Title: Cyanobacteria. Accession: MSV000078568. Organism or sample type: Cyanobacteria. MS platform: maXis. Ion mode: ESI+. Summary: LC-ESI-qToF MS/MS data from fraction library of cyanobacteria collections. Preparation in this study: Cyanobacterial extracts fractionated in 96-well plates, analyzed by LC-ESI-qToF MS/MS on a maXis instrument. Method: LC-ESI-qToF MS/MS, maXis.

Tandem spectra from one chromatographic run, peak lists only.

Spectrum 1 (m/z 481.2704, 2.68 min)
402.2402   100
398.9149   76
358.0100   68
453.3739   67
448.1271   66
397.0254   63
477.0320   60
336.1015   59
347.3011   54
375.9006   53
321.2117   52
423.9434   52
443.1412   51
391.9786   50

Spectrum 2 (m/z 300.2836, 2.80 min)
300.2806   100
162.9747   11
142.0763   7
157.0818   7
263.7323   7
279.0840   7
235.1705   7
277.0334   6
183.9156   6
253.2513   6
209.1577   6
212.9863   6
221.1149   6
251.1090   6

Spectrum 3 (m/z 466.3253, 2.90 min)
412.2845   100
430.2944   46
413.2877   23
431.2962   16
448.3096   16
337.2597   16
210.1324   13
386.1333   12
451.1466   12
172.0276   11
319.2402   11
227.1422   11
271.1235   10
361.1480   10

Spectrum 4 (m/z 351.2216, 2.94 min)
349.1967   100
287.0778   50
294.0989   50
144.0299   49
308.0987   47
211.9736   46
231.0891   45
252.0553   44
300.2801   44
293.1068   42
216.0575   41
349.2901   41
214.9122   41
348.1679   41

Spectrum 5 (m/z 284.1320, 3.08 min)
282.1991   100
277.2218   90
214.0995   87
240.1724   85
265.1932   82
235.0747   70
276.7747   68
202.0629   66
259.0724   66
131.0928   65
249.1826   65
254.1510   65
255.7491   65
143.1025   63

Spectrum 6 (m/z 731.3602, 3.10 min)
645.2694   100
605.2377   79
493.1517   73
713.3443   56
606.2459   55
431.1836   50
714.3688   46
632.2180   41
437.1260   41
319.0935   40
347.0923   40
686.3088   39
649.2147   38
646.2742   38

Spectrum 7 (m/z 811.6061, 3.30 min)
809.5734   100
396.2830   58
356.2598   49
809.0802   40
808.5747   39
361.2383   32
726.2316   32
697.3751   31
427.1842   30
695.4375   30
415.2923   30
172.1213   29
412.2607   29
106.0751   29

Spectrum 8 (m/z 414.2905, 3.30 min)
405.2761   100
405.7805   80
396.7726   70
396.2711   60
361.2235   36
278.1898   28
406.7751   28
406.2796   26
227.0955   22
387.7707   21
367.1735   21
375.1790   19
393.2012   18
155.0392   18

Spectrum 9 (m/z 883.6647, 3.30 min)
880.5788   100
811.5853   68
812.5941   40
841.5397   40
329.0747   34
823.1129   28
607.6906   27
233.1534   26
813.5941   25
395.2137   25
551.2495   25
578.1808   25
716.4199   24
160.1185   24

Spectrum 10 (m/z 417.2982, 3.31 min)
414.7833   100
414.2812   48
405.2785   30
415.2843   28
396.2695   24
405.7799   23
396.7722   20
397.2758   10
406.7863   9
415.7842   8
368.2275   8
296.1992   8
394.1964   8
371.7746   7

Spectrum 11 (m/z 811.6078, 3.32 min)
809.0805   100
809.5836   95
808.5818   63
810.0952   34
387.2607   28
396.2688   27
387.7738   24
359.2339   19

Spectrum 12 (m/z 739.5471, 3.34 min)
570.7457   100
571.1831   100
540.1773   96
226.9474   94
236.9452   87
443.4699   87
698.2474   87
485.2305   85
309.1541   83
325.0910   83
414.7733   83
473.1220   83
683.4365   83
624.8848   79

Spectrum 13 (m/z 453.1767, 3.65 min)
192.9003   100
109.0840   85
302.1341   80
381.2139   79
202.1163   76
373.1682   73
363.1503   67
377.3542   67
449.6507   59
137.1295   58
249.1256   58
269.1150   58
359.8023   58
357.8311   55

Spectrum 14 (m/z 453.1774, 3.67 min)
280.7375   100
164.1136   83
276.8901   80
359.2892   80
146.1099   73
250.1474   72
313.1376   70
423.1344   70
395.8189   69
405.2005   67
409.3486   67
161.1346   64
322.0878   64
377.3234   63

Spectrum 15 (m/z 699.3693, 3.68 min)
537.3051   100
437.1954   44
467.2497   26
401.6875   24
454.1598   23
481.1626   22
581.2609   22
426.2795   22
623.5175   22
478.6953   21
635.7348   21
438.1917   21
567.9252   21
177.1672   21

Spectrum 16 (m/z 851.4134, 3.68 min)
437.1934   100
438.1964   29
439.1980   8
437.2767   3
807.9950   3
547.8299   3
793.5828   3
294.1975   3
429.0818   3
629.8135   3
801.7762   3
440.1999   3
725.0356   3
217.1554   2

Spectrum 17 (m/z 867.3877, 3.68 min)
453.1668   100
454.1698   31
455.1675   16
456.1690   5
668.1924   4
499.1041   4
791.2021   3
132.0055   3
450.2628   3
378.8633   3
749.4823   3
376.3075   3
545.2575   3
551.3798   3

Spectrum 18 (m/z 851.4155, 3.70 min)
437.1946   100
438.1988   35
439.2000   5
303.1244   2
794.5898   2

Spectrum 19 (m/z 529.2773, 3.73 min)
285.2426   100
303.2542   60
211.2067   42
286.2455   24
212.2077   11
229.2199   11
304.2597   10
511.2563   9
111.1149   8
437.2245   8
287.2526   8
194.1985   7
193.1921   7
211.0359   5

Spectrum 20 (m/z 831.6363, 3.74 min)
813.6090   100
149.1327   97
201.1638   75
437.1938   73
147.1178   69
814.6144   69
771.5989   68
189.1655   67
795.6016   64
175.1482   61
772.6016   55
645.5222   54
609.5013   52
247.1699   46

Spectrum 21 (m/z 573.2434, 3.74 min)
270.9870   100
259.0882   36
499.1679   35
190.9980   34
571.1992   31
352.2451   30
508.0571   30
486.2086   30
496.0153   30
211.2122   28
497.2214   28
523.0291   27
198.9677   27
272.9908   27

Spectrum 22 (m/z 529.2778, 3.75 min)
285.2422   100
303.2539   79
211.2065   38
286.2470   18
304.2564   18
212.2111   16
511.2540   9
229.2153   7
109.1018   6
437.2310   6
53.9523   5
510.7202   5
512.2051   5
113.1340   5

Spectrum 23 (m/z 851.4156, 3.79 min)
437.1951   100
438.1970   27
439.1984   5

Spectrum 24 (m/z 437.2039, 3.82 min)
435.2860   100
405.2766   98
405.7784   92
396.2735   56
396.7691   28
387.2702   26
406.2758   24
426.2824   19
355.7368   18
397.2666   17
188.0963   16
368.2383   15
347.7192   14
320.1936   14

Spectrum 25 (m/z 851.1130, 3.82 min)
437.1932   100
438.1964   62
435.2813   14
439.1960   9
435.7893   7
405.7741   7
396.2733   6
406.2829   5
426.7888   5
647.9475   4
405.2772   4
376.6888   4
441.8862   4
489.1863   4

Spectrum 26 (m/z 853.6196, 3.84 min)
437.1938   100
438.1990   24
793.5810   8
439.1992   7
794.5869   5
295.2116   4
418.3056   4
597.2182   4
410.6897   4
756.1473   4
779.1801   4
406.2781   4
407.2774   4
825.7677   4

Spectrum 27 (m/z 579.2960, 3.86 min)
261.2213   100
353.2685   81
354.2730   43
335.2654   30
499.1699   24
262.2251   20
561.2694   20
163.1501   15
145.1013   14
577.2582   14
487.2412   13
187.1504   13
355.2773   12
562.2643   12

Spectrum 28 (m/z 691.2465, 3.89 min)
437.1913   100
617.2282   49
623.2431   23
438.1983   20
264.9721   14
624.2461   14
490.1863   12
618.2342   11
453.1548   9
557.2114   9
688.2762   9
481.2187   9
270.1373   9
457.7707   9

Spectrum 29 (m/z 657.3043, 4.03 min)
437.1967   100
639.2744   96
193.9765   87
640.3068   87
536.2579   84
140.9609   81
164.9226   79
533.2348   70
541.0333   70
325.1123   67
584.2691   67
585.2675   67
199.0587   64
397.1976   64

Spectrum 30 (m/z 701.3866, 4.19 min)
539.3226   100
554.2527   49
699.2348   38
282.1966   37
297.1230   34
204.0844   31
265.1411   29
437.1853   29
690.8682   28
510.2301   27
689.3012   27
433.3669   26
558.2698   25
676.7634   25

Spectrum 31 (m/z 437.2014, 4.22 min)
437.1971   100
430.1004   11
407.0128   11
382.0807   10
239.8699   10
404.2557   9
410.0977   9
435.2823   9
261.0485   8
287.1212   8
103.1020   8
352.8462   8
289.0394   8
421.2005   8

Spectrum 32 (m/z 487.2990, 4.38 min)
484.3848   100
483.5575   86
463.4167   83
484.7834   81
251.1334   78
377.1572   78
397.4754   78
147.1050   77
224.9773   77
259.2129   73
325.2236   73
175.0179   72
342.2155   72
220.9337   69

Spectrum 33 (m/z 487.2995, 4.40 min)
363.1386   100
394.1575   64
386.0969   61
472.2791   61
177.1167   58
288.9140   57
293.9992   56
302.8848   55
310.9510   53
398.6659   53
457.2729   52
374.2757   51
443.1844   51
421.8497   49

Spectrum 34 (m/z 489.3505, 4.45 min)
487.2874   100
468.2671   21
466.2213   20
487.3535   19
407.1647   18
285.1113   16
319.3966   16
436.8813   16
255.1725   15
437.1891   15
444.1982   15
451.1658   15
360.9348   14
377.8948   14

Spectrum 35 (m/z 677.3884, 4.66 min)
515.3179   100
601.2599   30
597.2474   24
529.3716   23
526.4640   22
516.3185   21
592.3114   20
563.8199   19
633.2070   19
313.2705   19
581.5136   18
135.0045   18
603.7413   17
197.1453   17

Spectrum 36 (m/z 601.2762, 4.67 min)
270.9837   100
345.0203   55
377.2722   48
272.9785   44
214.0142   41
375.2265   40
482.3230   40
309.0097   37
599.2566   37
271.9845   37
266.9740   36
335.2165   36
169.0127   35
290.0172   34

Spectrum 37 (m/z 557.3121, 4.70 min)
313.2741   100
331.2824   51
239.2387   40
332.2921   23
314.2777   21
539.2803   21
315.2849   20
123.1177   13
544.3506   11
257.2476   10
109.1024   9
127.1425   8
498.0943   8
223.8739   8

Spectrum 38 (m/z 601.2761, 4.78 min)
270.9883   100
345.0237   66
228.9776   31
370.2713   21
599.2305   21
583.2621   21
547.6614   20
144.0247   19
293.1468   18
519.1353   18
568.6501   18
580.2482   18
286.9758   18
393.2453   18

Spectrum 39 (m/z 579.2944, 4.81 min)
353.2683   100
354.2733   23
341.0544   11
577.3892   9
230.9937   7
355.2808   6
249.0037   5
561.2755   4
237.1563   3
251.0039   3
313.2782   3
563.4714   3
231.9939   3
445.9997   3

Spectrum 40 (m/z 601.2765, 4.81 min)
270.9845   100
289.0000   52
272.9803   37
345.0275   34
151.0820   31
495.8329   31
204.0898   31
455.8105   27
343.0329   27
198.9673   26
508.2312   26
541.2870   26
168.9535   26
531.6733   26

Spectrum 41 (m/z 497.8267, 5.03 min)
261.1898   100
486.8748   86
280.9640   82
489.3278   78
476.2253   74
166.0923   72
271.1325   72
494.4779   72
433.2375   71
363.2258   66
365.2157   65
429.2751   65
334.1360   63
335.8878   63

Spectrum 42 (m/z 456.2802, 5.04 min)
389.2190   100
177.1123   95
401.2721   57
188.1074   56
453.2460   56
453.7579   56
187.0799   55
268.0058   54
372.1650   50
454.2623   50
406.1255   47
217.1667   46
164.0725   45
199.1229   45

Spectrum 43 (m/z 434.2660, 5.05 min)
431.2501   100
133.0855   84
387.1557   72
419.2215   69
165.0970   63
155.1021   56
405.2758   54
369.1463   52
355.9434   50
232.1330   46
308.9050   44
322.1693   44
384.1364   44
234.1900   43

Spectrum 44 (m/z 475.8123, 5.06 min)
277.2169   100
475.8074   79
387.1503   78
411.2288   74
473.8281   63
210.1142   62
420.2284   62
441.1798   57
407.2169   55
443.8293   54
464.8090   54
351.1307   53
188.1019   51
199.0892   49

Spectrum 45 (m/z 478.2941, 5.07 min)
476.2707   100
475.7959   98
214.1279   69
124.0807   67
308.1432   67
168.0004   64
142.0613   61
467.2864   61
475.2762   61
398.8603   60
434.0331   59
133.0636   58
405.2879   58
283.1928   57

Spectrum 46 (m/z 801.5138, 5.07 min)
798.4822   100
754.2168   95
799.3877   91
799.4665   88
462.8806   85
676.4150   82
613.0325   75
147.0806   69
670.2417   69
635.3374   68
761.4747   68
135.0032   65
226.9520   65
243.9422   63

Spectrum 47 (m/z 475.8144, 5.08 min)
369.1337   100
392.1602   97
411.2317   92
354.8894   88
445.2894   81
454.2523   77
410.1683   72
434.2481   69
467.7935   69
248.1463   67
388.4343   67
282.9786   65
304.1568   64
304.1880   64

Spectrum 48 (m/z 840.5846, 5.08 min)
226.9503   100
775.1360   65
615.7106   64
797.9144   64
219.0769   62
766.9753   61
308.0174   60
159.1150   59
704.8812   57
233.1862   55
422.2050   55
717.4677   55
819.2676   55
242.9239   54

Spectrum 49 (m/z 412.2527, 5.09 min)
409.7327   100
409.2318   91
371.1661   70
410.2303   69
265.1860   49
191.0719   47
153.0646   44
216.1008   43
287.1503   42
231.8938   41
121.0650   40
302.0784   40
351.2443   40
126.0657   39

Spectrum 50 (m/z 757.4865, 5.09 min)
226.9501   100
563.2634   94
672.9423   85
636.9537   82
376.9790   78
619.2412   69
359.1493   66
595.2409   66
606.8264   65
239.0475   60
429.4812   60
507.1640   60
616.7679   60
631.8718   60

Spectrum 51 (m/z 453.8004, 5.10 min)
389.7146   100
445.2798   59
144.0773   43
227.1100   43
232.1302   43
405.1039   41
389.1682   41
389.2189   40
387.2276   38
177.1113   38
419.5071   38
447.2905   38
331.1673   37
446.2693   36

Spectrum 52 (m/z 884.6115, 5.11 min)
740.2495   100
233.1924   94
207.1025   81
590.7734   81
557.0988   78
815.8658   78
149.1001   76
797.9598   76
819.0573   76
448.9248   73
562.7535   71
601.2869   71
522.7641   68
749.3126   68

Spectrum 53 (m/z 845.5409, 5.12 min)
841.5769   100
278.2158   60
842.5947   45
783.3293   35
787.1710   34
226.9451   32
313.1795   32
226.9841   32
842.3060   31
313.2852   30
233.1955   29
843.8023   29
705.9227   29
709.1301   29

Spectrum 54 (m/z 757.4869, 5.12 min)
753.5123   100
754.5251   77
507.7467   73
531.4117   72
675.2516   70
691.7051   70
122.0259   69
350.8901   69
381.1475   69
663.7602   66
198.8115   65
133.0836   63
486.8309   62
669.1075   61

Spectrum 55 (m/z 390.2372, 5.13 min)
387.7204   100
177.1150   66
388.7360   64
258.1501   59
387.2238   55
121.0672   54
179.9588   53
291.0555   53
353.1898   52
125.0179   51
334.1032   47
187.0365   43
277.0885   43
279.1891   42

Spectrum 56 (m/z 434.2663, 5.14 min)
431.7496   100
431.2479   70
367.2094   66
165.0910   34
423.7820   27
326.2629   26
188.1051   24
420.0980   24
367.6989   24
382.1423   24
344.2129   23
260.1712   23
376.2142   22
113.1348   22

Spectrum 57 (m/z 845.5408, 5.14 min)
163.0470   100
692.7150   83
479.2824   81
277.2109   80
841.5903   77
502.7684   72
800.8455   71
705.2457   70
827.9416   67
272.1489   61
274.1055   61
616.3032   59
801.8593   59
259.9401   58

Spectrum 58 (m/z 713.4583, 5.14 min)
601.2748   100
711.4046   87
558.2074   84
288.9274   82
551.6545   76
681.4233   76
555.9907   75
277.2209   72
400.2802   72
709.4953   70
659.9767   67
560.8619   66
133.0934   64
229.1084   61

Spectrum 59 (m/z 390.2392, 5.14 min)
388.1481   100
388.2274   100
348.1000   89
313.8346   87
179.9640   86
387.2259   84
351.1789   81
378.8626   81
322.0694   78
346.9538   78
223.8591   73
249.1126   73
250.1060   73
315.1826   73

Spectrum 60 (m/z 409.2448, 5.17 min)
402.2410   100
249.1188   93
365.2076   88
366.3797   88
344.1241   87
277.0995   85
183.0763   84
401.2524   82
345.1910   76
165.0679   75
271.1485   72
312.1236   72
189.0472   71
407.2449   71

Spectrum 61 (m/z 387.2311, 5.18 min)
121.0649   100
277.1063   85
133.0933   81
351.8482   81
189.0418   80
182.0708   69
365.2114   66
271.1354   64
326.1062   64
132.9740   62
137.0570   60
252.1049   60
185.0794   59
348.1072   57

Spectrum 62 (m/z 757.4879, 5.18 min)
753.5167   100

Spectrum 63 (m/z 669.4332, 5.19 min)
595.2507   100
135.0586   89
246.1098   87
127.0393   66
621.0839   65
221.2231   63
597.2469   63
214.1191   62
527.2909   61
430.8550   59
313.2003   57
536.5101   57
599.3348   57
612.1703   57

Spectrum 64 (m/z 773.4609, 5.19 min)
730.4069   100
691.4322   84
624.2218   75
218.9325   70
616.0905   60
699.2659   60
760.3381   60
701.2878   59
451.1911   57
131.0695   56
641.3597   56
587.4211   55
515.1801   54
231.0913   52

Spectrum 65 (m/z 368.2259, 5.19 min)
365.7104   100
321.1165   51
130.0124   35
183.1005   34
366.2130   31
312.1588   30
347.1316   30
165.0935   29
270.3104   29
175.1465   28
233.1892   28
365.2086   28
349.2851   27
346.1720   26

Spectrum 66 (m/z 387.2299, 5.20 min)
365.2101   100
271.1368   53
366.1132   48
323.6781   45
243.9079   44
381.9127   44
156.8515   43
251.0720   43
348.6829   42
351.9304   41
377.1988   41
250.8964   40
321.1155   40
373.2020   39

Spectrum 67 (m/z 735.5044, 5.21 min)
177.1147   100
669.4218   93
175.0976   92
397.2410   86
623.3553   83
234.1965   74
670.4184   71
209.1177   63
265.1667   56
233.1883   56
441.2652   51
671.4207   48
353.2149   47
277.2163   44

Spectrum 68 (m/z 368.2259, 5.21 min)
365.7101   100
366.2086   97
365.2126   60
155.0726   55
347.6772   43
350.2755   42
308.0666   40
365.1571   40
275.2006   39
234.0715   39
339.2328   39
279.9078   37
349.9330   36
205.9074   35

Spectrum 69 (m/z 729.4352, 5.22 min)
685.2148   100
686.3934   72
462.3201   69
725.0404   55
345.0258   53
390.8069   52
617.5887   47
276.9561   46
347.0542   45
357.1386   45
623.3679   45
347.1802   44
530.2291   44
685.4345   43

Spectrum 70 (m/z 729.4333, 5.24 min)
685.3782   100
368.8755   60
277.2212   59
616.6794   59
303.1031   51
226.9755   49
347.2174   49
727.3564   49
269.9119   48
246.9601   47
365.1550   46
612.0828   46
627.2142   46
647.0880   46

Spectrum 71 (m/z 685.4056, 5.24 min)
641.3447   100
601.2664   90
557.6393   86
572.3006   86
372.1770   83
643.2519   83
327.9311   80
648.4148   80
475.2057   78
596.2272   78
372.8530   76
479.2961   76
573.4293   76
576.2822   76

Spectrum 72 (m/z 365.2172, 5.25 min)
343.1915   100
327.1975   94
346.9431   85
313.1198   83
90.9730   82
335.1080   80
205.0930   78
251.1175   75
329.6701   75
363.2677   75
123.0391   72
277.0937   71
51.9211   69
158.9671   68

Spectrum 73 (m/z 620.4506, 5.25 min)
603.4116   100
277.2195   80
133.0839   69
604.4212   69
278.2281   58
233.1897   55
221.1407   55
235.1371   54
209.1264   44
524.9186   43
596.8201   41
617.5889   40
295.1469   38
177.1115   37

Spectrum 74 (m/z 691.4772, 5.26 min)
277.2181   100
625.3934   99
177.1100   94
579.3414   89
133.0881   80
353.2164   72
303.2355   70
279.1591   58
219.1212   56
278.2209   56
397.2435   56
321.2438   54
134.0893   53
429.2420   51

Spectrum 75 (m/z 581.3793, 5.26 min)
579.2814   100
353.2658   62
354.2698   23
186.0907   17
339.2969   14
155.0730   14
444.6515   13
199.0913   13
355.2747   13
347.1672   12
563.1783   12
578.4116   12
239.0351   12
511.2138   12

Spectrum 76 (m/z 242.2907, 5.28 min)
162.9744   100
172.0713   70
221.0517   69
163.1461   67
196.1411   63
140.1445   61
178.9219   61
158.1527   54
220.9659   52

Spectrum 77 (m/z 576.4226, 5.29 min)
353.2651   100
559.3857   74
277.2177   29
560.3860   24
253.1425   24
162.9429   22
232.0574   21
331.2814   21
515.3612   20
177.1244   20
121.0649   19
227.1280   19
562.3947   18
200.1076   18

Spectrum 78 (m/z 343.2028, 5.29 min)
277.1002   100
167.0218   68
325.1765   68
258.9071   63
255.1472   62
251.0794   57
169.1294   56
266.0940   56
243.2870   54
161.0637   52
217.0554   49
185.1121   48
275.1278   48
297.1223   48

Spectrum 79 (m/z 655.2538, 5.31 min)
568.2294   100
539.2326   51
540.2371   39
553.2085   38
551.2299   33
552.2439   32
523.2303   30
565.2155   29
519.2034   27
536.2037   27
523.1989   26
524.2386   26
596.2100   25
525.2118   24

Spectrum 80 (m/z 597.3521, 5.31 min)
595.2448   100
282.9745   97
264.9685   94
158.9721   69
205.0403   66
133.0889   54
533.3307   54
98.9779   53
594.2752   50
553.2977   48
148.9932   47
339.1631   47
124.9890   46
147.0782   43

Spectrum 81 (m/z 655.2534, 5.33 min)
568.2314   100
553.2123   82
533.2169   53
551.2169   48
524.1959   47
524.2418   45
611.2522   41
552.2336   39
523.1981   32
539.2340   32
540.2311   32
554.2105   28
595.2585   28
542.2385   26

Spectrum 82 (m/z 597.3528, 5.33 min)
595.2515   100
226.9525   42
295.1844   36
246.9631   33
311.9132   31
246.0197   30
497.9930   29
295.1502   28
345.0184   28
525.2148   28
432.2404   27
555.3159   27
155.0032   27
313.2078   27

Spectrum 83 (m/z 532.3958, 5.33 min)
515.3579   100
516.3557   94
233.1942   56
277.2158   41
472.6931   39
250.9472   37
409.2879   35
517.3680   34
450.9593   30
447.9853   29
215.0667   29
144.0367   27
159.1177   27
209.1180   27

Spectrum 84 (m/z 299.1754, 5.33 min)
299.1714   100
258.2429   8
160.0779   8
183.0820   8
194.9281   7
219.1007   7
283.0558   7
165.0937   7
200.1070   7
208.0888   7
151.9196   7
145.0198   6
152.0570   6
277.0886   6

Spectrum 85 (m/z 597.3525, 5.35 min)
595.2458   100
554.3144   70
251.0824   62
198.9628   52
282.9746   49
372.2341   48
469.1863   48
446.9031   47
196.0435   46
112.9792   44
187.0309   43
554.8510   43
233.0738   42
292.0983   42

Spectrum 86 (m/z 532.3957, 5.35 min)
515.3559   100
516.3611   65
133.0905   38
233.1891   27
321.2383   21
403.2345   19
277.2211   18
517.3775   15
425.2129   14
337.2162   12
255.1614   10
354.9455   10
163.1130   9
135.0818   9

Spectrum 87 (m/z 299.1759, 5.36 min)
257.2510   100
207.0566   65
267.1237   65
217.1227   62
66.0288   60
256.2607   60
174.0685   57
283.0856   57
109.0235   54
161.0686   54
251.0831   54
233.0744   52
278.1135   52
123.0809   51

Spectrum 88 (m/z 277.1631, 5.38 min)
233.0682   100
207.0510   52
125.0557   49
150.9670   47
269.1114   47
206.0986   42
160.0602   41
179.9667   39
260.1085   39
275.2004   39
159.1226   38
196.1021   38
231.9392   38
248.1150   38

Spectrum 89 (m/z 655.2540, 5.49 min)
653.2271   100
553.2064   91
568.2320   67
509.2071   54
539.2214   42
506.2249   40
554.1993   40
477.2333   38
509.0255   37
387.9643   35
584.7966   35
120.9841   31
550.2283   31
523.2009   31

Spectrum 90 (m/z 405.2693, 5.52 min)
317.8128   100
359.1831   94
249.1484   89
368.7223   86
374.1024   78
249.0593   77
349.0623   75
100.9594   74
205.0858   74
339.1081   74
316.1796   72
246.9352   71
338.1304   71
223.1690   69

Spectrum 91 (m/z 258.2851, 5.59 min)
258.2811   100
147.1178   12
256.3001   10
242.9799   9
156.1050   9
256.2643   8
174.1527   8
221.9609   8
223.1780   8
232.9251   8
179.1059   8
192.0827   8
211.9412   8
162.9708   8
